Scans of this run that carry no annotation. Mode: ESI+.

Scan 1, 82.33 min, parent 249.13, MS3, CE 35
106.999 Th / 31;
120.970 Th / 45;
123.025 Th / 257;
132.946 Th / 22;
138.889 Th / 32;
145.074 Th / 24;
149.033 Th / 444;
161.087 Th / 26;
163.091 Th / 505;
175.143 Th / 37;
189.058 Th / 76;
203.213 Th / 24;
213.065 Th / 434;
231.099 Th / 999

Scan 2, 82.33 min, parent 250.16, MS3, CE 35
106.752 Th / 22;
122.990 Th / 125;
124.093 Th / 97;
132.040 Th / 21;
148.973 Th / 340;
150.055 Th / 251;
161.978 Th / 53;
163.126 Th / 189;
164.023 Th / 441;
175.985 Th / 71;
186.039 Th / 27;
189.578 Th / 21;
214.224 Th / 393;
232.182 Th / 999

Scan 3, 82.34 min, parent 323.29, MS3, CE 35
135.188 Th / 139;
147.188 Th / 80;
149.114 Th / 82;
169.107 Th / 72;
182.997 Th / 191;
197.091 Th / 122;
209.135 Th / 91;
211.040 Th / 75;
241.118 Th / 82;
245.276 Th / 253;
247.197 Th / 259;
287.287 Th / 204;
295.334 Th / 90;
305.176 Th / 999

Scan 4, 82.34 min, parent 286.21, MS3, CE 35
201.076 Th / 999;
251.210 Th / 21

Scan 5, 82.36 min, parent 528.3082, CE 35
313.352 Th / 61;
387.466 Th / 612;
467.312 Th / 60;
484.897 Th / 32;
485.531 Th / 30;
510.331 Th / 999

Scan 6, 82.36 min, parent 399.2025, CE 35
269.173 Th / 22;
283.223 Th / 35;
286.247 Th / 999;
297.344 Th / 58;
299.129 Th / 24;
309.356 Th / 23;
311.303 Th / 58;
325.237 Th / 30;
380.721 Th / 37;
381.431 Th / 202;
390.357 Th / 21

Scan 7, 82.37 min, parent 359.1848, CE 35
123.043 Th / 44;
148.966 Th / 34;
163.007 Th / 60;
164.043 Th / 71;
189.086 Th / 24;
213.059 Th / 69;
214.148 Th / 119;
231.030 Th / 67;
232.114 Th / 102;
249.070 Th / 850;
250.095 Th / 999;
275.234 Th / 25;
341.349 Th / 139;
342.203 Th / 179

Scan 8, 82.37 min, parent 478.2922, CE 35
337.372 Th / 554;
392.348 Th / 35;
411.208 Th / 67;
445.915 Th / 143;
460.280 Th / 999

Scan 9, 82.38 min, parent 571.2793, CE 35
286.250 Th / 46;
488.262 Th / 999;
555.267 Th / 90

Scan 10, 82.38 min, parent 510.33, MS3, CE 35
154.963 Th / 301;
175.390 Th / 221;
191.071 Th / 216;
196.032 Th / 212;
210.763 Th / 230;
215.299 Th / 250;
285.278 Th / 423;
295.262 Th / 786;
313.370 Th / 999;
356.373 Th / 717;
374.529 Th / 382;
400.150 Th / 203;
467.408 Th / 471;
482.489 Th / 242

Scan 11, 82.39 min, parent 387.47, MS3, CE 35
114.904 Th / 999;
117.517 Th / 159;
119.206 Th / 212;
120.906 Th / 569;
129.166 Th / 178;
131.248 Th / 907;
134.982 Th / 237;
142.965 Th / 205;
144.771 Th / 497;
155.189 Th / 222;
197.186 Th / 183;
201.188 Th / 550;
360.388 Th / 395;
369.340 Th / 231

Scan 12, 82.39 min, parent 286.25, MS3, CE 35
200.982 Th / 999

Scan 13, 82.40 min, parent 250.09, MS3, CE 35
122.929 Th / 40;
123.968 Th / 126;
134.129 Th / 78;
136.726 Th / 67;
150.017 Th / 223;
162.985 Th / 68;
164.115 Th / 318;
175.133 Th / 128;
176.155 Th / 67;
183.907 Th / 58;
186.108 Th / 120;
214.129 Th / 530;
232.163 Th / 999

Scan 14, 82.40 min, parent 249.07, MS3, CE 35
123.079 Th / 87;
149.097 Th / 271;
162.981 Th / 578;
189.126 Th / 141;
213.220 Th / 659;
231.264 Th / 999

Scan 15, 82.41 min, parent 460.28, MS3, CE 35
119.670 Th / 363;
245.321 Th / 999;
263.272 Th / 659;
289.298 Th / 332;
348.323 Th / 185;
360.856 Th / 911

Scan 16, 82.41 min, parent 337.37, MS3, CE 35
94.097 Th / 409;
109.115 Th / 410;
130.897 Th / 484;
134.896 Th / 238;
146.894 Th / 996;
161.088 Th / 250;
163.125 Th / 481;
176.943 Th / 586;
191.244 Th / 760;
221.179 Th / 283;
245.553 Th / 285;
263.205 Th / 803;
301.575 Th / 739;
319.373 Th / 999

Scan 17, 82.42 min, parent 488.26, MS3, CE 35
192.250 Th / 143;
193.870 Th / 192;
231.009 Th / 134;
272.517 Th / 52;
284.419 Th / 186;
316.127 Th / 308;
320.948 Th / 36;
324.227 Th / 115;
338.664 Th / 29;
345.273 Th / 82;
375.204 Th / 658;
403.245 Th / 999;
460.486 Th / 48

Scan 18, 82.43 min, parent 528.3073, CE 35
313.301 Th / 42;
386.784 Th / 31;
387.415 Th / 561;
466.842 Th / 21;
467.536 Th / 56;
510.249 Th / 999

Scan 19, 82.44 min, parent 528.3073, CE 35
314.263 Th / 44;
387.354 Th / 405;
388.426 Th / 477;
467.245 Th / 24;
468.323 Th / 60;
486.402 Th / 34;
510.274 Th / 682;
511.341 Th / 999

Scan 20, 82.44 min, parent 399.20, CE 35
245.200 Th / 21;
260.990 Th / 102;
277.254 Th / 30;
286.192 Th / 999;
299.258 Th / 69;
311.304 Th / 102;
325.263 Th / 31;
356.724 Th / 25;
357.725 Th / 27;
371.195 Th / 23;
381.168 Th / 158;
385.251 Th / 23

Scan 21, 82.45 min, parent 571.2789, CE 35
260.017 Th / 106;
271.111 Th / 165;
286.058 Th / 884;
287.227 Th / 999;
343.425 Th / 109;
360.100 Th / 117;
369.229 Th / 172;
442.242 Th / 127;
511.180 Th / 151;
525.529 Th / 252;
538.393 Th / 131;
553.889 Th / 312;
554.619 Th / 411;
562.595 Th / 226

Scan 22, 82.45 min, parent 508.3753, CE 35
181.006 Th / 999;
183.915 Th / 408;
185.093 Th / 245;
186.153 Th / 519;
240.259 Th / 707;
241.201 Th / 500;
389.259 Th / 144;
417.443 Th / 248;
445.005 Th / 188;
450.247 Th / 216;
477.236 Th / 149;
486.737 Th / 165;
491.274 Th / 803;
495.179 Th / 158

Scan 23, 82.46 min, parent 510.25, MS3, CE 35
154.983 Th / 91;
195.105 Th / 67;
201.094 Th / 70;
203.181 Th / 67;
241.168 Th / 168;
295.223 Th / 300;
299.285 Th / 88;
313.230 Th / 879;
327.300 Th / 90;
328.396 Th / 86;
356.398 Th / 748;
371.244 Th / 91;
467.291 Th / 999;
492.341 Th / 166

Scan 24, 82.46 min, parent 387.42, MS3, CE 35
117.215 Th / 269;
130.971 Th / 999;
143.067 Th / 295;
157.125 Th / 302;
159.143 Th / 495;
161.215 Th / 442;
170.999 Th / 599;
211.177 Th / 541;
213.002 Th / 336;
226.365 Th / 560;
229.294 Th / 411;
241.192 Th / 300;
311.610 Th / 418;
313.295 Th / 456

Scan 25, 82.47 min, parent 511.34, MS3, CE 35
145.150 Th / 227;
154.917 Th / 182;
186.096 Th / 166;
188.092 Th / 147;
203.229 Th / 178;
296.116 Th / 414;
314.346 Th / 999;
356.691 Th / 342;
357.501 Th / 281;
358.287 Th / 235;
454.231 Th / 148;
468.277 Th / 916;
482.491 Th / 151;
488.792 Th / 332

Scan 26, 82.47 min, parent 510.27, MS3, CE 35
186.953 Th / 106;
203.162 Th / 131;
229.066 Th / 87;
295.170 Th / 358;
313.319 Th / 794;
346.276 Th / 113;
356.396 Th / 421;
371.417 Th / 96;
384.410 Th / 84;
385.256 Th / 127;
466.847 Th / 100;
467.455 Th / 999;
492.286 Th / 92;
493.812 Th / 83

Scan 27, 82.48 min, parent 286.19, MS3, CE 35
86.098 Th / 21;
173.332 Th / 54;
201.044 Th / 999

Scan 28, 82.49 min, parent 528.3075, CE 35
295.299 Th / 24;
313.260 Th / 40;
387.452 Th / 553;
467.421 Th / 59;
485.394 Th / 22;
510.229 Th / 999

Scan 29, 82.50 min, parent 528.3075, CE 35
297.289 Th / 27;
387.276 Th / 202;
388.388 Th / 484;
468.405 Th / 39;
493.747 Th / 22;
510.429 Th / 300;
511.409 Th / 999

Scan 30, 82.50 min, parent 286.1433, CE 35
135.052 Th / 38;
136.060 Th / 27;
200.994 Th / 660;
202.027 Th / 999;
269.033 Th / 33

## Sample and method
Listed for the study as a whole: food metagenome, blank sample
Mass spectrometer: LTQ-FT (Thermo Fisher Scientific)
Sample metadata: organism: food metagenome; food: Pork sausage Vienna
Dataset: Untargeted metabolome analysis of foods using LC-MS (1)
